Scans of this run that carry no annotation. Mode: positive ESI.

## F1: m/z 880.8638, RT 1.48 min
#1 258.0872 -> 36
#2 286.1208 -> 40
#3 444.1638 -> 35
#4 659.2747 -> 49
#5 659.7803 -> 19
#6 775.3436 -> 27
#7 787.8273 -> 93
#8 788.3311 -> 100
#9 788.8324 -> 35
#10 880.8616 -> 74

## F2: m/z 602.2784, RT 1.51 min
#1 86.0122 -> 9
#2 143.0445 -> 11
#3 171.0449 -> 48
#4 191.0375 -> 33
#5 214.0931 -> 8
#6 242.0911 -> 41
#7 262.0821 -> 16
#8 357.1276 -> 21
#9 432.1650 -> 100
#10 433.1679 -> 19

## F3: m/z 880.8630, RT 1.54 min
#1 258.0875 -> 42
#2 286.1190 -> 25
#3 444.1649 -> 44
#4 659.2727 -> 52
#5 659.7736 -> 20
#6 660.2751 -> 19
#7 787.8254 -> 100
#8 788.3290 -> 50
#9 788.8304 -> 23
#10 880.8594 -> 71

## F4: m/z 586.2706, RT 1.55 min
#1 127.0481 -> 14
#2 145.0240 -> 10
#3 155.0466 -> 41
#4 187.0785 -> 100
#5 189.0585 -> 13
#6 215.1137 -> 18
#7 244.1071 -> 50
#8 245.1085 -> 11
#9 388.1683 -> 14
#10 558.0139 -> 18

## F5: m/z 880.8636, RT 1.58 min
#1 258.0877 -> 31
#2 286.1234 -> 19
#3 444.1656 -> 32
#4 659.2778 -> 27
#5 659.7712 -> 20
#6 775.3445 -> 17
#7 787.8250 -> 100
#8 788.3322 -> 38
#9 788.8346 -> 19
#10 880.8643 -> 51

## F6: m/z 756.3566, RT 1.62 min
#1 187.0780 -> 23
#2 244.1068 -> 29
#3 412.2145 -> 64
#4 469.2330 -> 46
#5 495.2125 -> 23
#6 513.2259 -> 38
#7 552.2350 -> 25
#8 570.2492 -> 66
#9 753.3447 -> 25
#10 756.3572 -> 100

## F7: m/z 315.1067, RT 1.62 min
#1 84.0325 -> 5
#2 98.9300 -> 7
#3 104.9901 -> 39
#4 105.9916 -> 4
#5 110.0290 -> 4
#6 116.9459 -> 10
#7 134.9580 -> 4
#8 149.0251 -> 100
#9 150.0279 -> 10
#10 292.9684 -> 9

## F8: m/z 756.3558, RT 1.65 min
#1 155.0473 -> 26
#2 187.0788 -> 34
#3 244.1052 -> 24
#4 412.2107 -> 62
#5 469.2343 -> 41
#6 495.2179 -> 23
#7 513.2286 -> 38
#8 552.2407 -> 27
#9 570.2562 -> 52
#10 756.3586 -> 100

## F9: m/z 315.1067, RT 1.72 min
#1 98.9285 -> 10
#2 104.9886 -> 41
#3 110.0297 -> 6
#4 134.9594 -> 7
#5 149.0242 -> 100
#6 150.0262 -> 16
#7 152.9751 -> 6
#8 156.0404 -> 4
#9 233.0393 -> 4
#10 292.9747 -> 7

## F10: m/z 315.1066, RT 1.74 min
#1 98.9291 -> 9
#2 104.9902 -> 61
#3 110.0276 -> 6
#4 134.9592 -> 7
#5 149.0244 -> 100
#6 150.0284 -> 17
#7 156.0392 -> 5
#8 197.0999 -> 7
#9 274.9597 -> 11
#10 292.9644 -> 9

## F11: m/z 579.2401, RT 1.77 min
#1 120.0412 -> 43
#2 171.0463 -> 43
#3 191.0382 -> 47
#4 233.1058 -> 30
#5 242.0905 -> 58
#6 357.1272 -> 37
#7 361.1742 -> 28
#8 432.1655 -> 100
#9 433.1615 -> 30
#10 579.2399 -> 54

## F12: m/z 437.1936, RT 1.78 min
#1 86.0115 -> 7
#2 120.0404 -> 100
#3 121.0428 -> 7
#4 131.0419 -> 6
#5 132.0276 -> 32
#6 133.0291 -> 7
#7 159.0431 -> 22
#8 171.0432 -> 6
#9 268.1093 -> 10
#10 279.1148 -> 7

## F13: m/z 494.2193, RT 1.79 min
#1 86.0113 -> 9
#2 120.0399 -> 70
#3 121.0419 -> 3
#4 131.0421 -> 8
#5 143.0424 -> 3
#6 159.0432 -> 11
#7 189.0581 -> 100
#8 190.0596 -> 13
#9 306.1281 -> 3
#10 336.1432 -> 3

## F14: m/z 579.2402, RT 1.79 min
#1 120.0416 -> 31
#2 171.0444 -> 95
#3 191.0365 -> 71
#4 233.1048 -> 28
#5 242.0899 -> 74
#6 261.1039 -> 33
#7 318.1303 -> 29
#8 357.1260 -> 31
#9 432.1656 -> 100
#10 579.2375 -> 66

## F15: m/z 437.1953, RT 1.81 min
#1 86.0104 -> 8
#2 102.0108 -> 6
#3 120.0403 -> 100
#4 131.0437 -> 12
#5 132.0275 -> 36
#6 143.0458 -> 6
#7 159.0456 -> 12
#8 171.0449 -> 8
#9 177.0720 -> 6
#10 268.1107 -> 7

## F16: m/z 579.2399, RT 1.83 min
#1 120.0404 -> 49
#2 143.0454 -> 33
#3 171.0447 -> 92
#4 191.0386 -> 53
#5 242.0910 -> 100
#6 261.1020 -> 37
#7 318.1281 -> 34
#8 357.1260 -> 59
#9 432.1650 -> 94
#10 579.2393 -> 87

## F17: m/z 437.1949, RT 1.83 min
#1 70.0136 -> 6
#2 86.0127 -> 12
#3 120.0395 -> 100
#4 121.0434 -> 6
#5 131.0439 -> 10
#6 132.0274 -> 33
#7 159.0431 -> 20
#8 177.0687 -> 7
#9 268.1086 -> 7
#10 306.1303 -> 8

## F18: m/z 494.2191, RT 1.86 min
#1 86.0118 -> 11
#2 120.0399 -> 43
#3 121.0432 -> 6
#4 155.0460 -> 2
#5 159.0424 -> 9
#6 189.0582 -> 100
#7 190.0606 -> 6
#8 306.1287 -> 4
#9 336.1392 -> 4

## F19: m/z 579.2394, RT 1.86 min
#1 120.0391 -> 29
#2 171.0448 -> 55
#3 191.0367 -> 47
#4 233.1054 -> 36
#5 242.0901 -> 84
#6 261.1047 -> 34
#7 318.1293 -> 32
#8 357.1278 -> 28
#9 432.1662 -> 100
#10 579.2405 -> 73

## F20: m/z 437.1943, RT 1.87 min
#1 74.0109 -> 7
#2 86.0119 -> 13
#3 120.0399 -> 100
#4 121.0451 -> 9
#5 131.0416 -> 11
#6 132.0271 -> 41
#7 159.0417 -> 24
#8 266.0929 -> 8
#9 279.1115 -> 8
#10 337.1696 -> 8

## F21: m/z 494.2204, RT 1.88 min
#1 86.0125 -> 16
#2 120.0400 -> 43
#3 121.0432 -> 4
#4 131.0428 -> 4
#5 155.0462 -> 3
#6 159.0431 -> 15
#7 189.0580 -> 100
#8 190.0611 -> 7
#9 306.1239 -> 3
#10 336.1407 -> 3

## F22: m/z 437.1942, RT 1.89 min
#1 70.0128 -> 11
#2 86.0117 -> 10
#3 102.0095 -> 12
#4 120.0404 -> 100
#5 121.0422 -> 10
#6 131.0427 -> 7
#7 132.0280 -> 43
#8 155.0473 -> 6
#9 159.0430 -> 15
#10 279.1175 -> 6

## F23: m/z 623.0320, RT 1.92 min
#1 393.9601 -> 15
#2 413.9659 -> 12
#3 415.9637 -> 10
#4 455.9794 -> 15
#5 475.9875 -> 19
#6 477.9838 -> 33
#7 540.0026 -> 83
#8 541.0052 -> 9
#9 558.0153 -> 29
#10 623.0329 -> 100

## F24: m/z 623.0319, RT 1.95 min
#1 393.9601 -> 17
#2 413.9680 -> 12
#3 415.9626 -> 12
#4 455.9791 -> 16
#5 475.9873 -> 20
#6 477.9836 -> 32
#7 540.0023 -> 86
#8 541.0072 -> 10
#9 558.0140 -> 32
#10 623.0320 -> 100

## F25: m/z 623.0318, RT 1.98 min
#1 393.9596 -> 17
#2 413.9661 -> 12
#3 415.9625 -> 13
#4 455.9795 -> 17
#5 475.9873 -> 19
#6 477.9830 -> 33
#7 540.0026 -> 89
#8 541.0046 -> 9
#9 558.0136 -> 30
#10 623.0322 -> 100

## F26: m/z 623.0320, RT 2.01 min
#1 393.9606 -> 17
#2 413.9663 -> 12
#3 415.9631 -> 12
#4 455.9805 -> 16
#5 475.9879 -> 22
#6 477.9830 -> 36
#7 540.0029 -> 90
#8 541.0059 -> 10
#9 558.0143 -> 34
#10 623.0320 -> 100

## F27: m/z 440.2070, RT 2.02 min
#1 70.0122 -> 26
#2 120.0402 -> 100
#3 121.0449 -> 16
#4 131.0428 -> 15
#5 132.0273 -> 43
#6 159.0438 -> 14
#7 169.1018 -> 67
#8 183.0476 -> 11
#9 266.0926 -> 58
#10 337.1758 -> 36

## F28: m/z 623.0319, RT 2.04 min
#1 393.9589 -> 14
#2 413.9666 -> 13
#3 415.9632 -> 14
#4 455.9812 -> 14
#5 475.9873 -> 18
#6 477.9841 -> 29
#7 540.0024 -> 87
#8 541.0038 -> 8
#9 558.0147 -> 32
#10 623.0321 -> 100

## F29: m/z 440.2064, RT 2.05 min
#1 70.0131 -> 23
#2 120.0403 -> 100
#3 121.0436 -> 24
#4 132.0271 -> 47
#5 159.0439 -> 20
#6 169.0278 -> 13
#7 169.1025 -> 53
#8 183.0466 -> 13
#9 266.0931 -> 51
#10 337.1741 -> 31

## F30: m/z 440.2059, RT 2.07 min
#1 70.0126 -> 21
#2 120.0400 -> 100
#3 121.0434 -> 17
#4 131.0428 -> 9
#5 132.0276 -> 40
#6 159.0431 -> 17
#7 169.1020 -> 46
#8 238.0936 -> 10
#9 266.0930 -> 34
#10 337.1722 -> 20

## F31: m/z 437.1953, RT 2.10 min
#1 70.0127 -> 6
#2 86.0119 -> 4
#3 120.0403 -> 100
#4 121.0448 -> 9
#5 131.0424 -> 9
#6 132.0270 -> 34
#7 159.0430 -> 19
#8 169.1019 -> 9
#9 266.0949 -> 9
#10 279.1155 -> 4

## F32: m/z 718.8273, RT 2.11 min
#1 244.1078 -> 100
#2 414.1885 -> 65
#3 511.2465 -> 71
#4 527.2424 -> 33
#5 654.7970 -> 69
#6 655.2983 -> 42
#7 681.3221 -> 66
#8 715.3298 -> 43
#9 716.3254 -> 33
#10 718.8308 -> 67

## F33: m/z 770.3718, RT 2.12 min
#1 187.0793 -> 44
#2 242.0924 -> 74
#3 244.1051 -> 36
#4 313.1709 -> 33
#5 341.1673 -> 68
#6 343.1847 -> 34
#7 527.2416 -> 90
#8 584.3011 -> 100
#9 585.3060 -> 43
#10 770.3728 -> 64

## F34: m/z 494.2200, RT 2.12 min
#1 70.0123 -> 8
#2 86.0130 -> 12
#3 120.0401 -> 38
#4 121.0438 -> 6
#5 127.0467 -> 7
#6 143.0447 -> 6
#7 159.0411 -> 7
#8 171.0452 -> 8
#9 189.0580 -> 100
#10 190.0606 -> 9

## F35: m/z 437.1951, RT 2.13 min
#1 70.0129 -> 3
#2 86.0114 -> 5
#3 120.0403 -> 100
#4 121.0428 -> 8
#5 131.0432 -> 10
#6 132.0275 -> 35
#7 159.0431 -> 17
#8 169.1027 -> 5
#9 177.0723 -> 3
#10 279.1136 -> 5

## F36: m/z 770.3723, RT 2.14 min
#1 187.0788 -> 69
#2 242.0917 -> 67
#3 244.1047 -> 53
#4 313.1702 -> 49
#5 341.1679 -> 71
#6 428.1681 -> 59
#7 527.2440 -> 75
#8 584.3040 -> 100
#9 585.3043 -> 31
#10 770.3748 -> 56

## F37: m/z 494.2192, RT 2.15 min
#1 86.0118 -> 16
#2 120.0402 -> 60
#3 121.0429 -> 6
#4 155.0483 -> 6
#5 159.0423 -> 13
#6 171.0460 -> 6
#7 187.0421 -> 6
#8 189.0582 -> 100
#9 190.0624 -> 11
#10 336.1475 -> 5

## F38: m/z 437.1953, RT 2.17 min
#1 70.0123 -> 4
#2 86.0105 -> 5
#3 120.0400 -> 100
#4 121.0443 -> 11
#5 131.0434 -> 10
#6 132.0268 -> 44
#7 159.0422 -> 15
#8 169.1028 -> 5
#9 279.1147 -> 6
#10 306.1265 -> 3

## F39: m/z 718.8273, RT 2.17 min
#1 244.1069 -> 100
#2 414.1873 -> 85
#3 499.2472 -> 69
#4 511.2479 -> 73
#5 527.2414 -> 90
#6 654.8005 -> 70
#7 681.3215 -> 84
#8 715.3285 -> 95
#9 716.3318 -> 77
#10 718.8298 -> 41

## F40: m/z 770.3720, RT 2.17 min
#1 187.0784 -> 39
#2 242.0915 -> 54
#3 244.1056 -> 47
#4 313.1694 -> 37
#5 341.1663 -> 59
#6 428.1703 -> 46
#7 527.2435 -> 78
#8 584.2991 -> 100
#9 585.3043 -> 41
#10 770.3707 -> 58

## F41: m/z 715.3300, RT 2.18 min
#1 189.0580 -> 47
#2 242.0889 -> 27
#3 286.1219 -> 32
#4 357.1281 -> 35
#5 414.1538 -> 42
#6 414.1884 -> 26
#7 499.2464 -> 100
#8 500.2496 -> 31
#9 527.2425 -> 76
#10 715.3263 -> 61

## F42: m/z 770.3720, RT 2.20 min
#1 187.0778 -> 58
#2 242.0915 -> 52
#3 244.1073 -> 39
#4 313.1702 -> 56
#5 341.1681 -> 68
#6 398.1917 -> 42
#7 428.1668 -> 41
#8 527.2421 -> 81
#9 584.3055 -> 100
#10 770.3767 -> 55

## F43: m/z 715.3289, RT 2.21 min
#1 127.0481 -> 33
#2 155.0466 -> 44
#3 189.0589 -> 78
#4 242.0915 -> 28
#5 286.1232 -> 100
#6 357.1282 -> 37
#7 414.1530 -> 39
#8 499.2474 -> 85
#9 527.2424 -> 57
#10 715.3286 -> 48

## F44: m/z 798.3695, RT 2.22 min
#1 127.0477 -> 24
#2 155.0468 -> 34
#3 288.1015 -> 85
#4 304.0974 -> 25
#5 345.1269 -> 79
#6 436.2125 -> 23
#7 511.2503 -> 39
#8 513.2250 -> 45
#9 570.2485 -> 70
#10 798.3728 -> 100

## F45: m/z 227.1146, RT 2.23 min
#1 71.9925 -> 18
#2 86.0118 -> 78
#3 86.0481 -> 19
#4 114.0125 -> 40
#5 114.0503 -> 28
#6 136.0741 -> 31
#7 153.1043 -> 18
#8 170.0370 -> 29
#9 199.1163 -> 35
#10 227.1141 -> 100

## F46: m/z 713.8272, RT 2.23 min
#1 155.0480 -> 28
#2 171.0454 -> 23
#3 189.0573 -> 49
#4 286.1209 -> 100
#5 287.1241 -> 24
#6 343.1472 -> 32
#7 357.1267 -> 19
#8 499.2464 -> 54
#9 527.2427 -> 56
#10 713.8224 -> 21

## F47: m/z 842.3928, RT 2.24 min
#1 189.0578 -> 9
#2 428.1667 -> 9
#3 541.2209 -> 18
#4 616.2532 -> 8
#5 654.3103 -> 28
#6 655.3074 -> 6
#7 729.3057 -> 16
#8 730.3176 -> 6
#9 839.3942 -> 8
#10 842.3959 -> 100

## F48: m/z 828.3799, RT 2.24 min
#1 169.1009 -> 15
#2 217.0939 -> 14
#3 274.1174 -> 18
#4 470.2532 -> 38
#5 527.2416 -> 20
#6 537.2298 -> 14
#7 555.2382 -> 37
#8 556.2458 -> 18
#9 612.2615 -> 22
#10 828.3792 -> 100

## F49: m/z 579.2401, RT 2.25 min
#1 120.0408 -> 42
#2 171.0444 -> 61
#3 189.0580 -> 100
#4 242.0905 -> 73
#5 290.1331 -> 38
#6 318.1295 -> 33
#7 361.1761 -> 74
#8 389.1723 -> 41
#9 432.1646 -> 70
#10 577.2570 -> 41

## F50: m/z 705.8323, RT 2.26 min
#1 127.0473 -> 13
#2 129.0635 -> 15
#3 155.0475 -> 21
#4 187.0787 -> 13
#5 189.0580 -> 54
#6 244.1056 -> 10
#7 286.1212 -> 100
#8 287.1239 -> 14
#9 343.1474 -> 29
#10 705.8341 -> 12

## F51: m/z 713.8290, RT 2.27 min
#1 127.0476 -> 26
#2 155.0464 -> 37
#3 157.0625 -> 15
#4 189.0578 -> 60
#5 286.1227 -> 100
#6 287.1248 -> 19
#7 343.1488 -> 25
#8 357.1264 -> 16
#9 499.2441 -> 26
#10 527.2433 -> 32

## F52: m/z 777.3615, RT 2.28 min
#1 189.0576 -> 100
#2 190.0624 -> 13
#3 263.0832 -> 13
#4 320.1155 -> 11
#5 677.2853 -> 11
#6 683.3222 -> 12
#7 683.8175 -> 10
#8 713.3289 -> 12
#9 713.8336 -> 12
#10 775.2651 -> 21

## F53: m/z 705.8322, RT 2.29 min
#1 127.0480 -> 19
#2 129.0634 -> 14
#3 155.0476 -> 35
#4 187.0779 -> 37
#5 189.0581 -> 48
#6 286.1216 -> 100
#7 287.1249 -> 15
#8 343.1473 -> 23
#9 454.1866 -> 22
#10 644.2895 -> 15

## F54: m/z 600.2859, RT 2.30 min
#1 86.0121 -> 7
#2 86.0486 -> 4
#3 102.0116 -> 3
#4 155.0482 -> 5
#5 159.0422 -> 4
#6 187.0416 -> 4
#7 189.0580 -> 100
#8 190.0594 -> 8
#9 300.1034 -> 3
#10 492.2413 -> 3

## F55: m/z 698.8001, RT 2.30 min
#1 127.0477 -> 31
#2 155.0463 -> 59
#3 187.0792 -> 100
#4 244.1063 -> 37
#5 288.1377 -> 32
#6 454.1863 -> 44
#7 585.2520 -> 24
#8 627.2859 -> 36
#9 627.7883 -> 24
#10 644.2875 -> 45

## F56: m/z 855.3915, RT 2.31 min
#1 288.1011 -> 44
#2 345.1258 -> 37
#3 511.2469 -> 26
#4 513.2278 -> 50
#5 514.2282 -> 12
#6 568.2722 -> 37
#7 570.2512 -> 59
#8 571.2543 -> 17
#9 669.3217 -> 18
#10 855.3917 -> 100

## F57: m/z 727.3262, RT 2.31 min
#1 155.0463 -> 27
#2 169.1017 -> 28
#3 189.0590 -> 57
#4 286.1221 -> 27
#5 369.2038 -> 42
#6 373.1603 -> 100
#7 383.1802 -> 46
#8 527.2438 -> 26
#9 555.2434 -> 47
#10 727.3326 -> 56

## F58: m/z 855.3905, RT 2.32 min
#1 288.1009 -> 47
#2 345.1273 -> 44
#3 511.2473 -> 26
#4 513.2258 -> 54
#5 514.2296 -> 17
#6 568.2717 -> 43
#7 570.2499 -> 62
#8 571.2543 -> 16
#9 669.3207 -> 18
#10 855.3922 -> 100

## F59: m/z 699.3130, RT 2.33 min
#1 155.0472 -> 27
#2 187.0775 -> 28
#3 189.0583 -> 100
#4 244.1055 -> 20
#5 288.1376 -> 42
#6 415.1738 -> 24
#7 472.1978 -> 19
#8 585.2513 -> 20
#9 627.2867 -> 38
#10 627.7868 -> 21

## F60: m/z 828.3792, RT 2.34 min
#1 217.0930 -> 18
#2 274.1209 -> 14
#3 470.2538 -> 30
#4 509.2313 -> 13
#5 527.2436 -> 21
#6 537.2267 -> 13
#7 555.2391 -> 40
#8 556.2458 -> 13
#9 612.2609 -> 37
#10 828.3820 -> 100

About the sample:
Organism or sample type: Xenorhabdus hominickii
MS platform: impact HD
Sample: medium: DSMZ medium 514; strain: DSM 17903; setting: growth temperature 30 C; extract: water
Data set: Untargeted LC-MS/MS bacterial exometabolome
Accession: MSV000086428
